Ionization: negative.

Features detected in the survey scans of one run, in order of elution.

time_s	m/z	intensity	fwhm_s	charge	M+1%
577	390.082	5.1e5	12	1	39
577	165.020	4.0e5	388	-	-
577	88.012	3.8e5	6	-	-
577	272.089	3.3e5	12	-	-
577	72.993	2.3e5	9	-	-
577	383.049	2.0e5	6	-	-
577	233.031	1.6e5	4	-	-
577	534.079	1.6e5	20	-	-
577	526.072	1.4e5	4	-	-
577	330.047	1.4e5	4	-	-
577	481.100	1.3e5	10	-	-
578	665.178	5.4e5	12	1	37
578	687.162	4.1e4	12	-	-
579	197.007	3.2e5	26	-	-
579	321.047	2.1e5	7	-	-
579	238.979	1.9e5	4	-	-
579	393.038	1.9e5	5	-	-
579	391.069	1.5e5	4	-	-
579	306.058	1.5e5	15	-	-
579	409.100	1.4e5	6	-	-
579	320.063	1.4e5	13	-	-
579	498.103	1.3e5	4	-	-
579	305.934	1.2e5	4	-	-
579	359.095	1.2e5	6	-	-
579	365.054	1.1e5	4	-	-
579	397.070	1.1e5	12	-	-
580	74.025	4.8e5	16	-	-
580	86.025	1.5e5	15	-	-
580	489.143	1.5e5	7	1	9
580	382.063	1.4e5	6	-	-
580	436.024	1.1e5	4	-	-
581	408.060	2.3e5	22	-	-
581	438.070	4.0e4	13	-	-
582	323.063	5.0e5	24	-	-
582	201.022	4.9e5	26	-	-
582	358.092	4.7e5	14	-	-
582	337.042	3.0e5	8	-	-
582	157.124	2.5e5	88	-	-
582	505.144	2.0e5	10	1	46
582	245.063	1.6e5	6	-	-
582	389.053	1.6e5	4	-	-
582	390.998	1.4e5	4	-	-
582	265.020	1.3e5	6	-	-
582	507.080	1.3e5	19	-	-
582	233.031	1.2e5	4	-	-
582	376.053	1.1e5	6	-	-
582	332.063	1.0e5	6	-	-
583	339.058	5.2e5	18	-	-
583	318.052	3.4e5	18	-	-
583	344.061	2.7e5	12	-	-
583	78.959	2.3e5	9	-	-
583	372.039	2.1e5	9	-	-
583	489.070	1.9e5	28	1	13
583	152.012	1.9e5	12	-	-
583	242.080	1.5e5	15	-	-
583	344.980	1.1e5	4	-	-
583	241.218	9.6e4	6	-	-
583	278.003	8.6e4	4	-	-
583	369.069	8.5e4	4	-	-
583	344.049	8.3e4	9	-	-
583	449.075	7.7e4	19	-	-
584	329.113	3.5e5	9	1	29
585	369.058	5.2e5	25	-	-
585	121.030	4.6e5	194	-	-
585	147.043	3.9e5	9	-	-
585	278.999	2.6e5	6	-	-
585	357.028	2.0e5	6	-	-
585	732.140	1.8e5	16	-	-
585	322.079	1.1e5	4	-	-
585	367.077	1.0e5	22	-	-
585	294.982	6.2e4	4	-	-
586	315.082	4.5e4	10	-	-
586	193.036	3.8e5	12	-	-
586	119.035	3.0e5	53	-	-
586	122.985	2.1e5	13	-	-
586	717.192	2.0e5	10	-	-
586	189.004	1.4e5	28	-	-
586	149.046	1.4e5	9	-	-
586	374.087	8.6e4	4	-	-
586	345.065	7.5e4	7	-	-
586	292.068	7.4e4	4	-	-
586	366.041	6.9e4	3	-	-
586	495.080	6.2e4	4	-	-
586	346.057	5.2e4	4	-	-
586	373.023	5.2e4	3	-	-
587	265.057	1.6e5	22	-	-
588	130.999	1.7e5	7	-	-
588	142.051	1.6e5	16	-	-
588	161.046	1.4e5	16	-	-
588	138.020	1.3e5	9	-	-
588	377.043	1.2e5	31	-	-
588	114.056	1.1e5	13	-	-
588	556.108	9.5e4	10	-	-
588	393.037	9.2e4	8	-	-
588	256.237	8.2e4	18	-	-
588	324.066	7.9e4	10	-	-
588	451.091	7.7e4	4	-	-
588	344.980	7.7e4	4	-	-
588	309.047	7.0e4	4	-	-
588	231.052	7.0e4	4	-	-
588	366.069	7.0e4	4	-	-
588	304.068	6.6e4	4	-	-
588	280.036	5.9e4	4	-	-
588	338.073	5.8e4	4	-	-
588	536.103	5.6e4	4	-	-
589	146.053	2.7e5	7	-	-
589	98.025	2.1e5	110	-	-
589	212.020	2.0e5	13	-	-
589	167.036	1.4e5	6	-	-
589	395.054	1.0e5	9	-	-
589	275.041	1.0e5	15	-	-
589	277.145	8.2e4	6	-	-
589	226.049	6.1e4	4	-	-
589	351.094	5.7e4	4	-	-
589	235.046	5.1e4	4	-	-
589	588.096	4.2e4	6	-	-
591	261.073	4.8e5	13	1	12
591	130.051	3.3e5	19	-	-
591	112.999	1.0e5	12	-	-
591	247.046	7.3e4	6	-	-
591	218.036	7.3e4	6	-	-
591	240.052	7.2e4	9	-	-
591	370.060	6.8e4	25	-	-
591	250.145	6.4e4	4	-	-
591	327.034	6.1e4	15	-	-
591	437.074	5.3e4	6	-	-
591	410.112	4.7e4	4	-	-
591	572.102	3.9e4	4	-	-
592	320.052	1.4e5	15	1	6
592	116.035	1.3e5	91	-	-
592	115.040	1.2e5	76	-	-
592	146.018	1.1e5	52	-	-
592	407.045	6.4e4	9	-	-
592	566.115	5.0e4	16	-	-
592	364.053	4.7e4	6	-	-
592	249.025	4.6e4	4	-	-
592	280.984	4.4e4	4	-	-
592	289.038	4.3e4	4	-	-
592	276.073	4.2e4	4	-	-
593	350.074	2.6e5	9	-	-
593	300.050	1.0e5	14	-	-
593	343.092	6.5e4	10	-	-
593	367.029	4.8e4	56	-	-
593	86.001	1.8e5	7	-	-
593	550.118	1.6e5	15	-	-
593	355.053	1.4e5	21	-	-
593	129.056	1.2e5	75	-	-
593	283.265	1.1e5	57	-	-
593	265.020	1.1e5	12	-	-
593	279.053	8.9e4	6	-	-
593	229.036	8.7e4	7	-	-
593	340.061	8.6e4	13	-	-
593	348.075	6.2e4	7	-	-
593	293.052	5.7e4	6	-	-
593	330.980	5.7e4	4	-	-
593	362.050	4.8e4	4	-	-
593	244.986	3.9e4	4	-	-
595	301.047	4.0e4	10	-	-
595	78.959	4.2e5	4	-	-
595	278.060	1.3e5	24	-	-
595	88.040	1.2e5	13	-	-
595	206.031	1.2e5	6	-	-
595	227.202	1.1e5	36	-	-
595	568.131	1.1e5	16	1	9
595	143.072	9.1e4	70	-	-
595	93.035	9.0e4	58	-	-
595	363.057	7.4e4	13	-	-
595	454.102	6.7e4	18	-	-
595	97.030	6.1e4	6	-	-
595	87.045	5.9e4	12	-	-
595	228.064	4.6e4	5	-	-
595	465.070	4.6e4	4	-	-
596	530.105	2.4e5	10	1	13
596	706.141	2.4e5	9	-	-
596	362.026	1.6e5	16	-	-
596	238.979	1.4e5	18	-	-
596	171.140	1.1e5	69	-	-
596	175.044	1.0e5	15	-	-
596	115.077	9.1e4	72	-	-
596	334.126	8.2e4	13	-	-
596	205.036	7.8e4	10	-	-
596	661.159	6.9e4	6	-	-
596	373.023	6.6e4	11	-	-
596	288.976	5.8e4	22	-	-
596	230.986	5.0e4	10	-	-
596	425.086	4.7e4	18	-	-
596	444.974	4.6e4	7	-	-
596	254.249	4.6e4	4	-	-
596	537.090	4.2e4	4	1	22
596	558.066	4.0e4	7	-	-
596	272.054	4.0e4	4	-	-
598	435.079	4.1e5	14	1	18
598	369.021	2.6e5	16	-	-
598	702.123	1.6e5	12	-	-
598	526.086	1.5e5	9	-	-
598	460.078	7.5e4	20	-	-
598	433.087	7.4e4	6	-	-
598	453.089	6.6e4	6	-	-
598	364.070	6.2e4	19	-	-
598	112.040	5.3e4	7	-	-
